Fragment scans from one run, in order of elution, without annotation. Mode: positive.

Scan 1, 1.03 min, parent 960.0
ProductMz | Int.
:-: | :-:
960.0 | 999
469.6 | 91
851.0 | 86
793.7 | 83
860.3 | 70
872.1 | 68
839.2 | 67
865.7 | 67
792.1 | 64
837.1 | 59
764.7 | 56

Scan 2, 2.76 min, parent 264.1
ProductMz | Int.
:-: | :-:
264.1 | 999
222.0 | 189
262.1 | 166
223.6 | 138
157.1 | 131
264.0 | 99
104.1 | 91
240.1 | 91
120.8 | 89
159.0 | 81
174.5 | 79
197.1 | 79
162.6 | 78
214.1 | 78
139.0 | 77
145.0 | 77
202.0 | 77
216.0 | 77

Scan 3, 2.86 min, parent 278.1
ProductMz | Int.
:-: | :-:
278.1 | 999
240.0 | 113
278.2 | 109
209.5 | 69
276.2 | 69
258.6 | 67
204.6 | 65
247.1 | 64
248.0 | 64
249.1 | 64
262.2 | 64
222.9 | 63
195.9 | 62
201.1 | 62
252.1 | 62
126.1 | 61
180.9 | 61
189.1 | 61

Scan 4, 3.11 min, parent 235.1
ProductMz | Int.
:-: | :-:
235.1 | 999
205.1 | 115
203.1 | 80
176.6 | 72
168.1 | 70
169.9 | 69
167.2 | 66
122.1 | 64
174.0 | 64
216.1 | 63
181.0 | 60
213.9 | 60
96.7 | 59
197.0 | 59
151.0 | 58
181.1 | 58
99.0 | 57
151.5 | 57

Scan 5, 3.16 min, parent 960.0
ProductMz | Int.
:-: | :-:
960.0 | 999
419.1 | 144
724.1 | 123
887.4 | 119
816.8 | 114
922.2 | 114
135.0 | 108
591.1 | 102
187.1 | 99
801.8 | 99
888.7 | 95
316.1 | 93
593.8 | 93
705.8 | 93
839.7 | 93
739.5 | 91
811.4 | 91
816.3 | 91

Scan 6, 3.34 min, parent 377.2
ProductMz | Int.
:-: | :-:
377.2 | 999
375.2 | 202
296.0 | 81
359.2 | 81
272.1 | 78
370.6 | 76
200.0 | 75
322.6 | 75
261.9 | 72
302.1 | 72
307.2 | 72
306.0 | 71
251.1 | 67
295.0 | 67
328.4 | 67
352.9 | 67
298.9 | 66
299.6 | 66

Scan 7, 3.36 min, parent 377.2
ProductMz | Int.
:-: | :-:
377.2 | 999
375.2 | 155
323.1 | 76
183.1 | 69
377.1 | 64
195.1 | 63
343.2 | 63
374.7 | 62
338.1 | 60
309.1 | 59
245.4 | 57
358.2 | 57
69.4 | 56
291.1 | 56
269.4 | 54
275.1 | 54
287.2 | 54
299.1 | 54

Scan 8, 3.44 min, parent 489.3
ProductMz | Int.
:-: | :-:
489.3 | 999
381.2 | 67
417.4 | 62
487.3 | 59
489.2 | 58
437.1 | 52
391.6 | 50
351.2 | 49
353.9 | 49
471.5 | 49
287.7 | 48
288.9 | 48
333.9 | 47
336.6 | 47
375.1 | 46
418.9 | 46
464.9 | 46
334.9 | 45

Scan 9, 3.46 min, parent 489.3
ProductMz | Int.
:-: | :-:
489.3 | 999
487.2 | 88
457.0 | 69
440.8 | 56
418.9 | 54
311.3 | 53
410.2 | 52
459.3 | 51
407.2 | 50
133.1 | 47
244.0 | 47
420.1 | 47
487.1 | 47
320.1 | 46
411.2 | 46
401.2 | 45
427.2 | 45
447.5 | 45

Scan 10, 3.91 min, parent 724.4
ProductMz | Int.
:-: | :-:
437.2 | 999
438.2 | 276
439.2 | 116
226.9 | 63
310.2 | 50
390.4 | 39
640.3 | 39
669.6 | 39
161.7 | 36
283.1 | 34
342.2 | 34
437.3 | 32
703.8 | 32
430.9 | 31
680.3 | 31
215.1 | 30
635.8 | 30
456.2 | 30

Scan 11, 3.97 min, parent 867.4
ProductMz | Int.
:-: | :-:
453.2 | 999
454.2 | 397
455.2 | 115
664.3 | 62
437.2 | 57
144.0 | 54
658.7 | 47
691.1 | 45
730.7 | 45
766.4 | 45
690.8 | 44
455.2 | 43
455.3 | 43
806.5 | 43
159.0 | 42
587.3 | 42
450.7 | 41
453.0 | 41

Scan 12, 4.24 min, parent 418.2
ProductMz | Int.
:-: | :-:
418.2 | 999
119.1 | 109
303.9 | 102
295.3 | 100
387.5 | 98
370.9 | 95
304.2 | 91
304.3 | 89
150.0 | 88
345.9 | 88
149.0 | 84
369.9 | 84
341.0 | 82
216.9 | 81
296.9 | 81
329.9 | 81
355.4 | 81
362.7 | 81

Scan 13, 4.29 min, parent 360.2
ProductMz | Int.
:-: | :-:
360.2 | 999
358.2 | 166
256.9 | 124
310.0 | 124
237.0 | 118
281.9 | 118
231.1 | 112
267.4 | 112
308.0 | 104
341.4 | 104
281.9 | 100
179.1 | 95
320.7 | 95
281.0 | 93
333.9 | 91
186.9 | 89
226.9 | 89
321.2 | 85

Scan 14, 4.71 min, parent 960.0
ProductMz | Int.
:-: | :-:
960.0 | 999
623.5 | 74
599.9 | 58
771.1 | 58
744.2 | 56
470.9 | 53
946.2 | 52
764.5 | 51
896.0 | 50
134.0 | 48
711.7 | 48
301.2 | 47
381.3 | 45
825.2 | 45
862.6 | 45
570.8 | 44
883.1 | 44
389.2 | 43

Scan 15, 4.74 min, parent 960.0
ProductMz | Int.
:-: | :-:
960.0 | 999
772.1 | 85
828.6 | 81
778.2 | 74
901.9 | 71
834.2 | 70
803.2 | 68
915.3 | 68
655.0 | 63
744.8 | 63
917.3 | 63
864.8 | 61
758.2 | 56
843.8 | 56
420.8 | 55
802.8 | 53
895.6 | 53
777.8 | 52

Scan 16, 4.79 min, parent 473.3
ProductMz | Int.
:-: | :-:
473.3 | 999
379.9 | 46
469.0 | 44
418.3 | 41
400.1 | 39
454.9 | 38
144.1 | 38
433.3 | 38
343.2 | 37
110.0 | 35
397.4 | 34
471.5 | 34
135.1 | 34
271.0 | 34
374.9 | 34
394.9 | 32
409.0 | 32
377.0 | 31

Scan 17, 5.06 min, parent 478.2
ProductMz | Int.
:-: | :-:
478.2 | 999
475.3 | 116
391.9 | 91
350.9 | 87
331.9 | 86
411.9 | 86
418.3 | 86
371.6 | 85
287.2 | 83
201.1 | 77
348.8 | 77
312.4 | 75
235.4 | 74
427.9 | 74
394.8 | 72
421.2 | 72
342.4 | 71
476.3 | 71

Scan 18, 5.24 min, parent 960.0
ProductMz | Int.
:-: | :-:
960.0 | 999
853.1 | 84
886.5 | 81
797.5 | 80
875.3 | 80
904.7 | 80
888.6 | 78
391.2 | 76
823.7 | 76
766.4 | 75
855.7 | 75
557.1 | 73
813.2 | 72
638.7 | 70
830.3 | 70
848.3 | 70
615.2 | 69
745.4 | 69

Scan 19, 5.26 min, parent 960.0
ProductMz | Int.
:-: | :-:
960.0 | 999
828.7 | 69
752.8 | 66
841.2 | 60
749.7 | 55
793.2 | 55
847.6 | 55
868.7 | 55
839.8 | 52
876.7 | 48
778.9 | 47
790.4 | 47
823.9 | 47
832.6 | 47
913.6 | 47
158.1 | 46
515.8 | 46
956.5 | 46

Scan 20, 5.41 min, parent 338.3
ProductMz | Int.
:-: | :-:
338.3 | 999
290.4 | 122
310.3 | 113
261.6 | 109
301.9 | 109
209.3 | 107
254.3 | 107
258.3 | 107
301.9 | 102
325.4 | 102
236.1 | 100
258.9 | 100
181.6 | 98
304.9 | 98
308.9 | 98
272.9 | 96
281.9 | 96
278.9 | 94

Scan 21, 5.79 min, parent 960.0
ProductMz | Int.
:-: | :-:
960.0 | 999
892.8 | 93
805.6 | 87
418.9 | 82
666.8 | 82
780.2 | 82
883.1 | 82
877.0 | 78
911.2 | 78
840.2 | 75
856.6 | 74
905.1 | 72
722.6 | 70
807.7 | 69
219.1 | 67
689.7 | 67
814.7 | 67
867.2 | 67

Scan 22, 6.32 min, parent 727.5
ProductMz | Int.
:-: | :-:
727.5 | 999
324.5 | 109
572.9 | 85
636.8 | 78
387.9 | 73
599.8 | 72
663.8 | 70
247.1 | 65
501.9 | 65
724.5 | 65
661.7 | 64
382.2 | 62
525.7 | 62
569.3 | 62
184.1 | 60
207.1 | 60
442.3 | 59
642.3 | 59

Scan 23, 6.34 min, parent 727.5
ProductMz | Int.
:-: | :-:
727.5 | 999
724.3 | 103
484.8 | 77
653.3 | 62
533.8 | 60
665.4 | 59
611.9 | 58
660.8 | 58
661.7 | 58
694.6 | 58
539.8 | 57
356.8 | 56
546.2 | 56
661.2 | 56
720.0 | 56
627.7 | 55
325.2 | 54
641.7 | 54

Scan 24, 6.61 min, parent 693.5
ProductMz | Int.
:-: | :-:
693.5 | 999
419.2 | 133
482.2 | 119
424.9 | 104
516.3 | 101
301.2 | 96
655.6 | 90
556.3 | 89
600.5 | 85
600.3 | 82
693.2 | 82
443.1 | 77
338.9 | 76
541.3 | 76
623.2 | 76
594.2 | 74
594.8 | 74
595.3 | 74

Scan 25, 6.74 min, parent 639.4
ProductMz | Int.
:-: | :-:
639.4 | 999
539.8 | 69
370.3 | 64
590.8 | 64
177.1 | 61
251.1 | 61
573.8 | 61
526.8 | 60
174.0 | 59
582.8 | 58
432.1 | 56
431.0 | 54
468.9 | 52
543.9 | 52
301.2 | 51
339.3 | 50
408.1 | 50
550.8 | 50

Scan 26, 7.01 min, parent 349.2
ProductMz | Int.
:-: | :-:
349.2 | 999
347.2 | 90
336.9 | 80
182.3 | 66
278.9 | 66
127.1 | 64
270.3 | 62
235.1 | 61
304.4 | 61
200.0 | 60
333.3 | 60
347.3 | 59
349.1 | 59
115.1 | 56
243.5 | 56
282.9 | 56
222.6 | 55
308.1 | 55

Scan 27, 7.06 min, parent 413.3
ProductMz | Int.
:-: | :-:
413.3 | 999
411.3 | 287
411.1 | 138
171.0 | 92
210.7 | 73
274.9 | 73
364.6 | 69
389.9 | 69
255.0 | 68
335.1 | 68
388.9 | 68
311.1 | 65
383.8 | 65
276.5 | 64
315.2 | 64
371.2 | 64
239.0 | 62
293.9 | 62

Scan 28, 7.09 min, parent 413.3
ProductMz | Int.
:-: | :-:
413.3 | 999
411.3 | 290
413.3 | 170
352.9 | 148
411.7 | 86
291.2 | 80
230.9 | 77
368.9 | 75
339.2 | 73
342.9 | 73
308.3 | 72
317.3 | 72
120.1 | 71
404.3 | 71
411.2 | 71
308.9 | 69
307.4 | 68
245.1 | 67

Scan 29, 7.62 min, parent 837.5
ProductMz | Int.
:-: | :-:
837.4 | 999
462.2 | 620
444.2 | 376
463.2 | 195
426.2 | 144
445.2 | 134
781.7 | 118
412.2 | 103
566.9 | 103
464.2 | 100
427.2 | 94
494.2 | 81
779.9 | 81
361.2 | 80
737.1 | 77
756.7 | 75
392.3 | 74
749.7 | 74

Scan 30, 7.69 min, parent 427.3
ProductMz | Int.
:-: | :-:
427.3 | 999
227.0 | 180
288.9 | 158
220.9 | 105
271.5 | 81
116.1 | 74
361.0 | 72
388.2 | 69
424.2 | 67
123.2 | 66
407.2 | 66
263.1 | 65
416.5 | 65
203.1 | 62
362.9 | 62
223.1 | 61
409.2 | 61
98.1 | 59

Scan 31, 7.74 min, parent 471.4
ProductMz | Int.
:-: | :-:
471.4 | 999
352.4 | 46
152.7 | 45
225.7 | 44
322.7 | 44
370.2 | 43
411.8 | 39
469.4 | 39
453.3 | 38
468.5 | 38
277.9 | 38
223.5 | 35
445.1 | 35
448.2 | 35
450.2 | 35
468.8 | 35
203.9 | 34
410.8 | 34

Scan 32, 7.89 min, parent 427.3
ProductMz | Int.
:-: | :-:
427.3 | 999
227.0 | 93
220.9 | 62
288.9 | 55
383.2 | 30
427.0 | 29
355.7 | 28
289.9 | 28
355.0 | 28
263.1 | 27
140.3 | 26
168.7 | 26
299.7 | 26
223.5 | 25
343.4 | 25
402.1 | 25
157.1 | 25
277.2 | 25

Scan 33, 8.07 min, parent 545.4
ProductMz | Int.
:-: | :-:
545.4 | 999
102.6 | 56
499.5 | 54
407.3 | 53
466.8 | 52
346.3 | 51
541.2 | 51
222.0 | 50
144.9 | 48
476.8 | 48
510.5 | 47
509.5 | 46
280.7 | 45
501.5 | 45
524.8 | 45
210.1 | 44
498.5 | 44
468.2 | 43

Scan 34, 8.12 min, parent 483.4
ProductMz | Int.
:-: | :-:
483.4 | 999
481.3 | 923
438.9 | 85
480.5 | 79
226.9 | 76
405.4 | 72
409.2 | 72
442.3 | 72
477.7 | 70
277.1 | 66
390.1 | 66
414.6 | 66
436.1 | 65
441.3 | 65
438.7 | 61
481.6 | 61
220.9 | 60
404.2 | 60

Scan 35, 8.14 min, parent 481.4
ProductMz | Int.
:-: | :-:
481.4 | 999
479.2 | 59
382.1 | 41
346.1 | 36
440.8 | 36
360.6 | 35
372.8 | 35
340.8 | 32
441.2 | 31
481.7 | 31
233.1 | 31
350.9 | 31
353.0 | 31
164.0 | 30
440.3 | 29
76.7 | 29
289.6 | 29
474.8 | 29

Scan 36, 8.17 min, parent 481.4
ProductMz | Int.
:-: | :-:
481.3 | 999
227.0 | 113
481.5 | 99
441.3 | 96
464.4 | 85
355.3 | 81
450.3 | 75
441.3 | 73
447.3 | 71
439.5 | 69
276.9 | 67
441.0 | 65
361.5 | 63
366.0 | 63
405.4 | 63
437.7 | 63
386.9 | 61
413.0 | 61

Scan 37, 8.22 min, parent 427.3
ProductMz | Int.
:-: | :-:
427.3 | 999
227.0 | 405
288.9 | 231
159.0 | 200
220.9 | 170
294.9 | 147
152.1 | 95
315.2 | 91
280.9 | 89
379.8 | 89
383.9 | 89
363.3 | 86
387.2 | 82
192.1 | 81
203.2 | 79
283.0 | 79
362.2 | 77
101.1 | 75

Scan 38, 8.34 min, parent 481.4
ProductMz | Int.
:-: | :-:
481.3 | 999
481.5 | 120
172.9 | 99
200.9 | 95
210.1 | 95
177.5 | 94
288.9 | 94
328.7 | 92
135.1 | 85
428.1 | 85
478.3 | 85
478.3 | 85
428.7 | 83
446.3 | 81
405.8 | 78
416.1 | 76
289.0 | 74
322.2 | 74

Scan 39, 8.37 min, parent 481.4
ProductMz | Int.
:-: | :-:
481.3 | 999
481.5 | 179
474.8 | 135
403.9 | 124
227.0 | 114
406.0 | 112
457.2 | 110
466.0 | 107
411.2 | 101
162.9 | 97
481.3 | 97
445.3 | 95
298.1 | 93
326.3 | 93
228.2 | 86
319.2 | 86
366.9 | 84
431.8 | 84

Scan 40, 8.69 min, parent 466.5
ProductMz | Int.
:-: | :-:
466.5 | 999
466.8 | 189
466.3 | 179
384.2 | 93
239.1 | 85
345.4 | 83
422.7 | 83
201.2 | 75
221.1 | 75
257.2 | 75
350.3 | 73
419.4 | 72
330.9 | 70
110.3 | 68
159.0 | 68
264.9 | 68
271.1 | 68
336.2 | 68

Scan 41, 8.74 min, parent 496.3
ProductMz | Int.
:-: | :-:
496.3 | 999
494.6 | 891
227.0 | 404
362.9 | 214
159.0 | 151
383.3 | 117
496.6 | 103
298.2 | 81
346.5 | 81
486.8 | 81
288.9 | 79
494.3 | 78
493.4 | 76
430.9 | 72
496.5 | 72
327.2 | 69
286.3 | 67
357.2 | 67

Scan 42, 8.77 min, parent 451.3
ProductMz | Int.
:-: | :-:
451.3 | 999
448.3 | 107
312.9 | 90
353.3 | 85
328.3 | 79
395.2 | 79
443.8 | 79
451.1 | 79
451.3 | 73
421.8 | 70
423.8 | 70
451.2 | 68
177.1 | 67
235.1 | 67
385.8 | 67
89.1 | 65
311.3 | 65
344.6 | 65

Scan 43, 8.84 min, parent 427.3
ProductMz | Int.
:-: | :-:
427.3 | 999
288.9 | 189
227.0 | 144
168.1 | 54
100.0 | 49
427.5 | 47
336.1 | 45
425.3 | 44
189.0 | 43
424.3 | 42
289.9 | 39
424.3 | 39
379.1 | 38
220.9 | 37
227.1 | 37
137.1 | 36
314.8 | 36
295.2 | 35

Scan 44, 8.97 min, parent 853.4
ProductMz | Int.
:-: | :-:
853.4 | 999
444.2 | 234
851.6 | 169
368.2 | 165
227.0 | 150
412.3 | 146
445.2 | 144
426.2 | 127
808.6 | 125
713.8 | 120
768.8 | 120
433.2 | 114
749.8 | 112
808.5 | 112
742.8 | 110
470.8 | 106
675.8 | 106
816.7 | 106

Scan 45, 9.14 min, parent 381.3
ProductMz | Int.
:-: | :-:
381.3 | 999
338.3 | 121
313.2 | 116
127.1 | 96
217.1 | 94
320.0 | 93
313.3 | 91
335.2 | 89
267.9 | 87
317.9 | 87
340.9 | 87
381.1 | 87
378.4 | 85
109.1 | 84
335.9 | 84
277.1 | 82
287.0 | 82
381.1 | 82

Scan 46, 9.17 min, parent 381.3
ProductMz | Int.
:-: | :-:
381.3 | 999
331.2 | 58
109.1 | 43
315.7 | 35
265.8 | 33
313.9 | 31
315.0 | 30
379.3 | 29
239.2 | 27
295.2 | 27
341.2 | 27
228.0 | 26
176.0 | 26
59.1 | 25
346.8 | 25
364.3 | 25
177.4 | 24
174.9 | 24

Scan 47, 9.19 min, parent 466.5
ProductMz | Int.
:-: | :-:
466.5 | 999
288.9 | 75
227.0 | 71
397.3 | 64
157.1 | 49
111.1 | 47
176.3 | 47
244.6 | 47
444.9 | 47
295.2 | 46
393.9 | 46
463.7 | 42
254.1 | 40
432.8 | 40
264.9 | 39
354.9 | 39
466.3 | 39
236.1 | 38

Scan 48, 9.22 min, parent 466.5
ProductMz | Int.
:-: | :-:
466.5 | 999
226.9 | 69
182.2 | 54
414.4 | 50
463.3 | 48
412.1 | 47
466.5 | 45
466.8 | 45
159.0 | 44
199.7 | 43
242.3 | 43
325.0 | 43
371.9 | 43
432.3 | 43
466.7 | 43
421.3 | 41
466.3 | 40
362.8 | 39

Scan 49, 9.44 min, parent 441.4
ProductMz | Int.
:-: | :-:
441.4 | 999
441.3 | 359
227.0 | 88
288.9 | 88
307.3 | 84
408.3 | 70
441.0 | 66
366.4 | 62
371.2 | 62
439.4 | 62
126.1 | 59
406.7 | 59
305.0 | 58
238.9 | 57
259.9 | 57
305.9 | 55
325.2 | 55
271.8 | 52

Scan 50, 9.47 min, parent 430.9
ProductMz | Int.
:-: | :-:
227.0 | 999
294.9 | 119
159.0 | 108
431.3 | 94
431.2 | 81
91.0 | 75
388.9 | 71
428.8 | 67
153.2 | 64
408.3 | 57
86.7 | 53
247.0 | 53
431.2 | 53
291.4 | 50
351.9 | 50
419.9 | 50
428.3 | 50
234.6 | 49

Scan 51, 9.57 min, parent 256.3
ProductMz | Int.
:-: | :-:
256.3 | 999
203.0 | 103
147.1 | 102
148.5 | 102
217.7 | 100
223.8 | 98
214.9 | 96
132.9 | 95
171.7 | 93
95.1 | 89
238.3 | 89
198.1 | 86
215.9 | 86
177.1 | 81
201.0 | 81
207.0 | 81
140.1 | 79
126.7 | 77

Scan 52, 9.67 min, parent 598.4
ProductMz | Int.
:-: | :-:
598.4 | 999
595.9 | 135
596.4 | 94
227.0 | 64
430.9 | 52
596.6 | 50
362.9 | 47
127.7 | 44
282.7 | 40
598.1 | 39
376.3 | 38
588.4 | 37
447.3 | 36
598.3 | 36
276.2 | 34
343.1 | 34
502.5 | 32
540.4 | 32

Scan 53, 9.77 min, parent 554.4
ProductMz | Int.
:-: | :-:
554.4 | 999
227.0 | 161
551.9 | 141
551.6 | 139
254.1 | 127
554.4 | 123
498.9 | 111
552.4 | 100
216.9 | 96
298.9 | 92
528.0 | 84
423.0 | 82
433.9 | 82
454.0 | 82
417.8 | 80
486.9 | 78
551.4 | 78
294.2 | 76

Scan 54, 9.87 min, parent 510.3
ProductMz | Int.
:-: | :-:
510.3 | 999
508.6 | 161
227.0 | 75
500.4 | 50
441.3 | 50
507.9 | 50
510.6 | 46
499.4 | 44
397.2 | 43
507.4 | 42
373.2 | 39
314.8 | 38
232.1 | 37
306.0 | 34
503.9 | 33
496.4 | 32
374.2 | 32
346.8 | 31

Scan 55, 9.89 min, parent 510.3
ProductMz | Int.
:-: | :-:
510.3 | 999
508.6 | 302
510.6 | 113
226.9 | 86
441.3 | 74
397.2 | 71
308.9 | 63
474.2 | 62
500.4 | 57
465.8 | 55
199.1 | 53
507.9 | 53
146.1 | 52
251.2 | 51
507.5 | 48
507.8 | 48
371.2 | 48
485.3 | 48

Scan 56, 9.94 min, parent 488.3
ProductMz | Int.
:-: | :-:
488.3 | 999
486.3 | 50
188.1 | 48
406.0 | 48
216.9 | 45
469.3 | 44
485.9 | 44
485.3 | 43
486.6 | 43
351.2 | 42
464.3 | 38
279.1 | 37
477.4 | 37
448.3 | 36
453.8 | 36
264.1 | 35
46.6 | 33
288.9 | 33

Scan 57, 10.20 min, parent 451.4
ProductMz | Int.
:-: | :-:
451.4 | 999
413.3 | 413
451.4 | 87
232.1 | 84
401.5 | 81
209.2 | 78
451.8 | 77
216.9 | 74
407.3 | 74
444.8 | 74
127.1 | 72
273.2 | 72
122.0 | 71
189.0 | 69
317.9 | 68
449.3 | 68
131.1 | 67
306.9 | 67

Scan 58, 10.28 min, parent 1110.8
ProductMz | Int.
:-: | :-:
569.4 | 999
227.0 | 331
430.9 | 290
570.4 | 247
566.9 | 137
362.9 | 128
458.3 | 88
457.3 | 87
431.9 | 71
906.8 | 71
1024.2 | 62
165.9 | 58
1042.8 | 58
539.1 | 57
159.0 | 56
766.3 | 56
788.8 | 56
387.8 | 54

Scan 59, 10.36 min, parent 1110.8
ProductMz | Int.
:-: | :-:
569.4 | 999
227.0 | 208
570.4 | 183
457.3 | 140
362.9 | 119
974.8 | 108
430.9 | 101
431.9 | 86
294.9 | 83
566.9 | 82
154.7 | 76
413.3 | 76
175.9 | 74
46.5 | 72
305.1 | 69
458.3 | 68
702.9 | 62
547.4 | 58

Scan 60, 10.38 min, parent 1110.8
ProductMz | Int.
:-: | :-:
569.4 | 999
570.4 | 280
227.0 | 254
159.0 | 109
702.9 | 101
770.9 | 98
397.1 | 94
566.9 | 87
569.3 | 77
267.7 | 74
430.9 | 74
595.8 | 69
1055.7 | 69
1056.3 | 62
559.5 | 61
1039.8 | 61
1061.7 | 59
587.4 | 58

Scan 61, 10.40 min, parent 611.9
ProductMz | Int.
:-: | :-:
569.4 | 999
570.4 | 537
611.9 | 298
571.4 | 145
238.9 | 130
457.3 | 106
243.9 | 80
609.5 | 77
611.6 | 76
572.4 | 73
268.9 | 71
56.8 | 68
569.5 | 67
230.9 | 65
279.1 | 65
572.4 | 65
227.0 | 63
527.2 | 63

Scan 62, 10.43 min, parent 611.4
ProductMz | Int.
:-: | :-:
569.4 | 999
611.4 | 527
570.4 | 335
226.9 | 125
457.3 | 113
320.9 | 106
348.4 | 106
609.5 | 102
569.2 | 95
321.8 | 93
604.9 | 85
201.0 | 83
216.9 | 81
541.8 | 81
318.9 | 77
571.4 | 76
473.6 | 72
524.9 | 72

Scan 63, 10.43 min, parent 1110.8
ProductMz | Int.
:-: | :-:
569.4 | 999
227.0 | 392
570.4 | 253
362.9 | 228
457.3 | 128
554.5 | 121
457.3 | 117
911.0 | 109
593.5 | 107
566.9 | 100
838.8 | 100
216.9 | 98
734.7 | 94
784.8 | 94
852.7 | 94
566.8 | 92
864.7 | 92
1066.7 | 92

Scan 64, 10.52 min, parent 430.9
ProductMz | Int.
:-: | :-:
227.0 | 999
159.0 | 121
228.0 | 96
362.9 | 77
252.9 | 75
320.9 | 71
294.9 | 54
229.0 | 50
288.9 | 48
226.8 | 46
429.3 | 41
428.3 | 40
428.3 | 37
431.3 | 37
318.9 | 35
302.2 | 35
119.1 | 33
160.6 | 31

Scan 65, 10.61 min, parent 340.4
ProductMz | Int.
:-: | :-:
340.4 | 999
253.0 | 141
338.3 | 141
156.1 | 112
139.1 | 110
184.9 | 108
197.1 | 103
198.9 | 101
340.1 | 101
243.1 | 99
135.1 | 90
182.9 | 88
255.1 | 88
240.2 | 84
195.6 | 81
340.5 | 81
309.7 | 79
217.0 | 77

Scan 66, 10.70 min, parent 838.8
ProductMz | Int.
:-: | :-:
227.0 | 999
362.9 | 498
430.9 | 402
159.0 | 354
702.9 | 267
634.9 | 211
498.9 | 167
566.9 | 133
770.8 | 127
352.8 | 115
402.6 | 115
434.9 | 115
727.3 | 111
294.9 | 105
769.5 | 105
571.4 | 103
229.0 | 100
665.0 | 97

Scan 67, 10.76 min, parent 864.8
ProductMz | Int.
:-: | :-:
442.3 | 999
441.3 | 516
227.0 | 360
443.3 | 168
796.8 | 156
320.9 | 129
159.0 | 114
729.8 | 114
388.9 | 112
333.3 | 95
457.8 | 93
499.9 | 93
671.0 | 85
288.9 | 83
510.9 | 83
410.3 | 80
420.9 | 80
410.5 | 76

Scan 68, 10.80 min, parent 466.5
ProductMz | Int.
:-: | :-:
466.5 | 999
466.8 | 70
270.3 | 63
424.8 | 63
240.2 | 59
430.9 | 59
466.4 | 59
463.8 | 57
377.8 | 56
288.9 | 55
463.3 | 55
216.5 | 54
362.9 | 54
226.9 | 48
464.3 | 45

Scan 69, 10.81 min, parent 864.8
ProductMz | Int.
:-: | :-:
442.3 | 999
441.3 | 845
443.3 | 440
227.0 | 191
315.2 | 162
441.2 | 157
320.9 | 143
430.9 | 133
444.3 | 133
456.8 | 125
569.4 | 120
388.9 | 118
728.8 | 116
245.3 | 95
48.8 | 93
443.2 | 93
528.8 | 91
361.9 | 86

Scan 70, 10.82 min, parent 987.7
ProductMz | Int.
:-: | :-:
441.3 | 999
569.4 | 705
442.3 | 364
570.4 | 270
227.0 | 214
571.4 | 101
457.3 | 96
315.2 | 73
472.9 | 66
362.9 | 62
570.2 | 55
143.4 | 54
345.1 | 54
466.5 | 54
571.5 | 54
159.0 | 53
242.9 | 53
381.2 | 53

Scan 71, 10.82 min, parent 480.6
ProductMz | Int.
:-: | :-:
441.3 | 999
480.5 | 348
442.3 | 214
443.3 | 68
287.8 | 62
450.9 | 59
61.2 | 57
452.8 | 57
171.0 | 56
221.0 | 53
441.0 | 52
360.7 | 50
477.3 | 50
176.0 | 47
352.8 | 47
254.3 | 46
391.9 | 46
445.3 | 46

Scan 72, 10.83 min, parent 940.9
ProductMz | Int.
:-: | :-:
522.6 | 999
226.9 | 469
523.6 | 287
362.9 | 148
520.6 | 133
430.9 | 132
770.9 | 130
228.0 | 119
494.6 | 111
211.1 | 106
159.0 | 102
493.6 | 102
89.0 | 95
702.9 | 93
855.0 | 89
445.0 | 87
442.9 | 85
205.1 | 83

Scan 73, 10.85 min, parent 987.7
ProductMz | Int.
:-: | :-:
441.3 | 999
569.4 | 511
226.9 | 406
570.4 | 266
442.3 | 197
634.9 | 100
339.1 | 82
378.9 | 78
159.0 | 75
191.9 | 75
871.7 | 75
85.2 | 69
440.3 | 69
594.3 | 68
275.4 | 65
506.9 | 65
549.4 | 65
591.3 | 65

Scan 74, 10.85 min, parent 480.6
ProductMz | Int.
:-: | :-:
441.3 | 999
480.5 | 624
442.3 | 285
74.9 | 78
445.8 | 78
401.0 | 74
443.3 | 70
413.3 | 64
315.2 | 62
459.3 | 61
162.9 | 55
301.1 | 52
93.8 | 51
252.9 | 51
388.9 | 51
460.3 | 51
464.5 | 51
477.3 | 49

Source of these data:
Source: Cyanobacteria
Acquired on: maXis
Preparation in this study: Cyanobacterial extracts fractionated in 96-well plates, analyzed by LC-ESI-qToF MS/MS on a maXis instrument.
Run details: method: LC-ESI-qToF MS/MS, maXis
Data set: Cyanobacteria
Repository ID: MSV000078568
